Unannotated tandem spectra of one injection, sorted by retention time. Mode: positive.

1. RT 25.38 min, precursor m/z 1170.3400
strong (>30%): 593.3328 635.6777 807.6306 835.6727 909.7578 1022.5483 1038.8827 1070.0015 1082.2454 1084.7172 1107.9719 1123.7267 1126.9955 1152.0396 1152.9353
medium (5-30%): 925.0252 1088.7708

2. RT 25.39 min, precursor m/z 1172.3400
strong (>30%): 422.2007 778.8865 860.4872 912.6096 919.7177 920.5361 921.9443 981.8102 1040.0006 1071.1512 1098.4843 1111.9672 1118.5930 1132.8087
medium (5-30%): 574.5551 866.0867 988.6902 1056.0668 1130.5398 1135.5610

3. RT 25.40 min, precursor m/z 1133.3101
strong (>30%): 149.0447 221.0844 222.0846 223.0804 225.0429 239.0949 281.0513 282.0519 283.0485 285.0096 299.0616 300.0619 301.0584 341.0171 342.0168 343.0155 355.0703 356.0704 357.0672 359.0286 360.0284 361.0252
medium (5-30%): 147.0656 150.0436 151.0415 207.0327 226.0435 227.0388 266.9990 268.9958 286.0101 287.0052 344.0130 358.0684 402.9833 417.0341

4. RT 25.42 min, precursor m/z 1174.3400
strong (>30%): 921.6074 939.5656 973.9238 1041.8710 1113.8472 1145.1414 1156.1165 1157.1152
medium (5-30%): 488.4301 662.7464 699.4194 784.2985 809.6102 887.5507 913.7251 919.7286 920.6456 922.5891 940.8420 945.5459 957.7328 1021.1432 1042.5436 1055.7704 1061.0879 1089.9135 1095.8807 1096.6577 1111.5762 1114.9532 1116.1433 1117.0330 1125.5522 1135.7330 1138.8843 1150.8849

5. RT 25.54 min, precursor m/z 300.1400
strong (>30%): 254.1724 283.1665
medium (5-30%): 126.0276 157.9291 171.0150 179.0645 241.0896 243.0851 258.2122 258.8533 265.0535 272.1152
weak (<5%): 97.9635 110.9439 113.9968 164.9369 209.1925 223.0150 237.0027

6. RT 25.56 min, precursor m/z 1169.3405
strong (>30%): 218.0159 255.7122 417.7614 571.4061 629.6636 678.7769 822.5986 961.6212 1054.9083 1124.7169 1152.7875

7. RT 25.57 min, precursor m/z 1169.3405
strong (>30%): 1109.8939 1151.8490 1152.7906
medium (5-30%): 595.1227 601.6666 641.3234 773.7295 834.8641 835.6549 849.5579 854.7778 896.8485 912.7444 969.9709 979.0385 979.8398 995.8237 997.8278 1016.5330 1037.9786 1056.9192 1066.8649 1067.9441 1082.8193 1092.3038 1096.0850 1108.0034 1110.8010 1111.9502 1112.8688 1114.7318 1122.2207 1123.9205 1134.5533 1153.6577 1161.4910

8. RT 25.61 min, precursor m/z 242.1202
strong (>30%): 181.9642 224.1391
medium (5-30%): 98.0765 143.1091 183.0705 184.0980 196.0198 198.0526 199.9559 225.1462
weak (<5%): 108.0364 112.1225 115.9826 123.0558 136.1023 142.1206 145.0387 156.0258 157.0836 160.1007 164.1950 165.1326 166.1439 169.0997 174.1282 181.0369 199.1140 201.0020 205.2289 206.2241 207.1266 210.2585 222.1245 227.0954

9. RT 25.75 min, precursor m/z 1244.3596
strong (>30%): 966.7534 1206.7915 1211.9604 1225.8613 1226.9421
medium (5-30%): 311.2901 675.3536 851.3010 867.5725 891.3859 896.9316 961.8068 993.8752 1026.9886 1108.7216 1110.7811 1112.2534 1184.0481 1193.3286 1207.4551 1227.9396
weak (<5%): 895.6127 1113.5675 1194.4116 1200.9797

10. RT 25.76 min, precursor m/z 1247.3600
strong (>30%): 845.8478 898.9139 929.5834 976.3561 1046.8845 1086.8082 1109.6202 1120.0516 1174.2024 1180.8754 1204.3507 1206.7531 1208.7186 1209.9965 1210.8534 1214.6971 1228.7992 1229.9043 1239.1952
medium (5-30%): 942.9236 1018.0129 1053.9518 1099.7112 1111.4929 1118.6145 1186.0830 1195.6177 1202.2792 1212.2346 1218.8082

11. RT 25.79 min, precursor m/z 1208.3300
strong (>30%): 123.9632 169.0747 202.2492 205.7756 281.0263 285.0125 339.7206 537.4241 614.5660 632.3690 747.5970 769.2675 913.1570 1015.6865 1028.5579 1116.5817

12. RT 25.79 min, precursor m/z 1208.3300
strong (>30%): 283.0380 355.0341 356.0274 357.0161 429.0993 429.9615 431.0244 432.0060 505.0157
medium (5-30%): 266.9353 268.9117 270.9243 281.0707 281.9493 284.0067 326.9081 327.9609 328.8837 340.9866 342.0602 342.9325 343.9716 358.0076 361.8224 433.0171 434.0591 502.7780 504.1238 506.0912 507.0903 508.0968 1123.7476 1145.9423 1147.9297 1190.0535 1191.1953

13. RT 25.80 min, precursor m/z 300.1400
strong (>30%): 282.2672 283.0883
medium (5-30%): 107.1243 113.9974 154.9094 168.1300 169.1679 170.0077 179.0793 209.1286 220.1503 239.8738 253.0834
weak (<5%): 123.9876 136.9932 189.2153 224.1425

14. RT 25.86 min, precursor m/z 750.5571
strong (>30%): 549.4210
medium (5-30%): 390.2118 451.3033 453.2605 465.3663 477.3667 479.3910 491.3615 493.3429 505.4326 507.2925 521.4007 561.4023 563.5358 715.5448 732.6043 733.6424
weak (<5%): 364.2402 437.3757 439.4061 467.4376 481.3518 494.4749 509.4367 522.5834 533.4746 535.3666 537.5602 550.4204 577.5328 626.5621 663.4837 690.3611 692.2535 714.6466 731.7239

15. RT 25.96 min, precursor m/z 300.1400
strong (>30%): 240.1666 252.9085 282.1746 283.1950
medium (5-30%): 98.0409 113.9305 123.0905 129.9825 132.9975 191.0245 204.2533 213.2034 216.1068 237.0601 241.0059 245.0656 254.1827 263.9314 265.2553 266.0491 269.2655 271.1929
weak (<5%): 184.0458 212.2166 280.9559

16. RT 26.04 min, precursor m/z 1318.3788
strong (>30%): 1234.7843 1260.0345 1301.2388
medium (5-30%): 549.3561 799.8633 859.7333 907.8403 927.6385 978.9664 984.0983 1057.4485 1106.1460 1123.8342 1171.0426 1184.2723 1186.9829 1234.1797 1262.0991 1264.2280 1265.1115 1267.8091 1274.3939 1290.0564 1292.9347 1302.1042 1303.6096
weak (<5%): 770.0130 863.7785 1217.2883

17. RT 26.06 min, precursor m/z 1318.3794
strong (>30%): 794.5570 926.7531 962.8718 1052.1121 1058.0641 1069.9551 1080.5619 1156.7310 1201.1379 1241.9541 1265.7383 1280.5654 1299.9924 1300.7383
medium (5-30%): 335.1388 619.3483 825.9453 894.9576 923.6230 1003.9409 1230.7217 1261.5938 1267.6544 1276.7401

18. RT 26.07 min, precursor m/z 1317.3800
strong (>30%): 1298.9762 1299.9104
medium (5-30%): 619.6714 691.4270 797.5167 921.0247 981.6777 1036.6365 1074.6222 1092.8845 1108.8756 1131.0183 1163.8557 1184.7661 1199.8090 1214.7863 1221.3540 1249.6915 1256.8630 1257.9060 1266.7601 1269.0375 1281.3596 1282.1785 1286.2728 1287.7404
weak (<5%): 734.3831 741.6665 943.8447 970.4263 1120.1007 1148.1588 1227.9636 1243.7782 1254.0232 1279.7758

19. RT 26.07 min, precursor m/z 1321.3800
strong (>30%): 573.6990 987.9643 1231.0504 1260.6991 1302.9077 1304.0483
medium (5-30%): 570.4728 728.4766 852.7778 917.4862 986.8840 1039.3749 1110.9808 1149.0944 1233.3141 1261.3112 1263.3275 1264.0582 1287.0728
weak (<5%): 463.3265

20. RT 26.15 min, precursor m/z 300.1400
strong (>30%): 282.1985 283.1071
medium (5-30%): 128.1458 135.0004 137.0640 174.0842 181.1868 199.2523 202.0098 206.0209 214.1945 223.0424 224.0268 237.1711 245.0228 258.0976 283.9230
weak (<5%): 67.0859 110.0361 152.9317 170.0116 182.0681 264.3245

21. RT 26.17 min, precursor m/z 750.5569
strong (>30%): 451.3167 465.3478 479.3868 689.8204 715.6187 731.8175 732.6714 733.5997
medium (5-30%): 390.2510 453.2466 477.3575 488.9609 493.3357 505.4777 507.3880 533.4735 535.4586 537.4776 549.3333 561.4689 577.5140 589.3943 626.6096 650.2540 662.6108 663.3749 665.5336 672.6577 687.4726 690.6024 692.3771 693.7866 707.3893 714.6323 718.7680 741.3018

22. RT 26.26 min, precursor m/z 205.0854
strong (>30%): 149.0540
medium (5-30%): 104.1180 105.0834 187.0803
weak (<5%): 95.0227 161.0851 164.0054

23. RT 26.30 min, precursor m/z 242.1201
strong (>30%): 181.9919 183.0921 224.2280
medium (5-30%): 97.9601 128.1438 155.9921 169.1602 184.1882 197.2264 200.2013 201.2207 206.1847 207.1819 214.1511 223.2357 225.2564
weak (<5%): 97.0076 101.0048 112.0309 113.0782 122.0989 126.0751 127.1649 142.0231 158.1673 164.1931 168.0395 196.0989 212.1307 233.1626

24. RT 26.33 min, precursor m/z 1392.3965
strong (>30%): 973.1222 992.6888 1058.9469 1305.9663 1330.0238 1375.3237 1377.1833
medium (5-30%): 827.6704 1043.6243 1066.8376 1076.1866 1110.7538 1148.6594 1206.2740 1207.2678 1333.7899 1349.2827

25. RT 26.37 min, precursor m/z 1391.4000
strong (>30%): 1259.5956 1295.7550 1372.2069 1373.0947 1373.9104
medium (5-30%): 425.9756 443.5451 730.1172 763.3951 1059.0272 1068.8237 1072.4744 1077.6571 1085.8939 1109.6379 1123.7245 1145.7373 1168.0543 1191.1395 1201.0760 1232.4294 1242.5989 1299.9730 1306.1901 1313.9377 1326.3143 1329.9695 1331.2040 1333.8929 1341.6390 1344.7314 1346.8208 1356.0538 1361.0930 1361.8578 1383.6515

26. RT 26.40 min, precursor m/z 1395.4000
strong (>30%): 1079.9724 1143.9943 1232.9221 1262.7255 1309.7675 1351.9342 1376.7816 1377.8630
medium (5-30%): 747.3580 753.8631 868.0205 995.1707 1017.9592 1062.8148 1074.2378 1078.1473 1082.9608 1114.6334 1120.4479 1147.2538 1165.0411 1175.8700 1221.3197 1234.0287 1237.1737 1251.1548 1253.3090 1333.4231 1335.1395 1336.0212 1337.3140 1341.0707 1348.9452 1356.3938 1360.2192 1365.3802

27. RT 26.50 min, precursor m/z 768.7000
strong (>30%): 467.4120 468.3929 469.3831 494.4102 495.4096 522.4625 523.4430 550.4752 551.4605 578.4996 579.5050
medium (5-30%): 493.4068 496.4263 497.4062 521.4949 524.4624 525.4341 549.4675 577.4861 750.8019 751.6640
weak (<5%): 466.6873

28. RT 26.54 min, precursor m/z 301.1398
strong (>30%): 240.2033 283.2234 284.2374
medium (5-30%): 107.9381 118.8745 123.0489 124.0097 137.9182 152.9695 173.2134 182.9590 189.2046 201.1447 203.1798 204.2625 213.1902 213.9968 217.1259 240.9797 245.2373 255.1982 286.9029 288.2680
weak (<5%): 155.1574 167.9911 169.1083 239.1326 243.2670 259.2520 265.0441 299.2103

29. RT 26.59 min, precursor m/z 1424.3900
strong (>30%): 340.9355 354.9692 429.0291 503.0063
medium (5-30%): 325.0285 326.9092 369.0938 414.9294
weak (<5%): 295.0772 358.9846 400.9667 428.2549 489.1042 577.0880 1391.0422 1407.0621

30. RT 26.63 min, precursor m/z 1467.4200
strong (>30%): 714.6893 867.8002 1143.9714 1376.9707 1404.8479 1421.1392 1422.4304 1434.8971 1449.1288 1455.6412 1465.8389
medium (5-30%): 1384.2208 1407.2761 1409.0492 1428.8087 1438.1370 1449.9811 1451.2235

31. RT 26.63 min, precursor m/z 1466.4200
strong (>30%): 972.3505 1406.1187 1447.9719 1448.9006
medium (5-30%): 451.1671 1031.2811 1097.9152 1220.8798 1294.4681 1333.9750 1409.8118 1415.8660 1418.8123 1424.3223
weak (<5%): 705.4779

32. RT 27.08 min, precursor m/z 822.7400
strong (>30%): 521.4948 522.4666 523.4550 524.4471 525.4478 548.4816 549.4856 550.4821 551.4540 576.5152 577.5161 805.6562
medium (5-30%): 547.4988 575.5376 578.5304 579.5095 604.5685 605.5255
weak (<5%): 603.6211 787.7999

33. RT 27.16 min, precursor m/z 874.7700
strong (>30%): 576.4873 577.4439 601.4652 857.6848
medium (5-30%): 574.4755 575.4957 599.4559 600.4803 602.4768 603.4732 839.6282 856.9434
weak (<5%): 573.4547 578.4642 579.5401

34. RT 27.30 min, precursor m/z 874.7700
strong (>30%): 577.4944 601.4941 857.7487
medium (5-30%): 574.5217 575.4813 576.4918 578.5085 579.4917 599.5005 600.5041 602.4970 603.4832 839.7264 856.9009
weak (<5%): 573.5120

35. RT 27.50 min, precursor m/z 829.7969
strong (>30%): 523.4666 570.5295
medium (5-30%): 569.8721 812.6884
weak (<5%): 571.2554

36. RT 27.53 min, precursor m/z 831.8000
strong (>30%): 524.4929 525.4843 571.6009 572.5713
medium (5-30%): 523.5134 570.5883 814.7588
weak (<5%): 549.5649 575.4956

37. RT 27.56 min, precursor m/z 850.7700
strong (>30%): 550.4599 551.4368 576.4742 577.4736 578.4731 579.4550 833.6443
medium (5-30%): 549.4826 552.4116 553.5350 575.4970 603.4827 604.4810 605.5140

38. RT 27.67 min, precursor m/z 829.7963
strong (>30%): 523.4715 570.5471
medium (5-30%): 95.0852 225.2212 272.2963
weak (<5%): 97.1012 109.1010 111.1167 121.1010 123.1168 135.1170 254.2863

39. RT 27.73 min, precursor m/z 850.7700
strong (>30%): 550.5184 551.5038 552.5194 553.5168 576.5322 577.5190
medium (5-30%): 549.5079 575.5023 578.5231 579.5192 604.5682 605.5488 833.7279
weak (<5%): 521.5058 548.4848 815.7921

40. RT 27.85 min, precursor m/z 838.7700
strong (>30%): 537.4668 538.4510 539.4274 564.4593 565.4438 578.4603 579.4615
medium (5-30%): 523.3994 536.5168 550.4061 551.4420 552.4484 553.4167 563.4683 566.4697 567.4893 577.4733 592.4482 593.4733 821.6754
weak (<5%): 509.4014 524.5172 525.5270 549.4177 591.5385 791.5428 820.8243

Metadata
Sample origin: Homo sapiens
MS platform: LTQ Velos ETD
Clinical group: undiagnosed disease network participant (proband or relative)
Method: LC-MS/MS lipidomics, positive mode
Material: blood plasma
Project: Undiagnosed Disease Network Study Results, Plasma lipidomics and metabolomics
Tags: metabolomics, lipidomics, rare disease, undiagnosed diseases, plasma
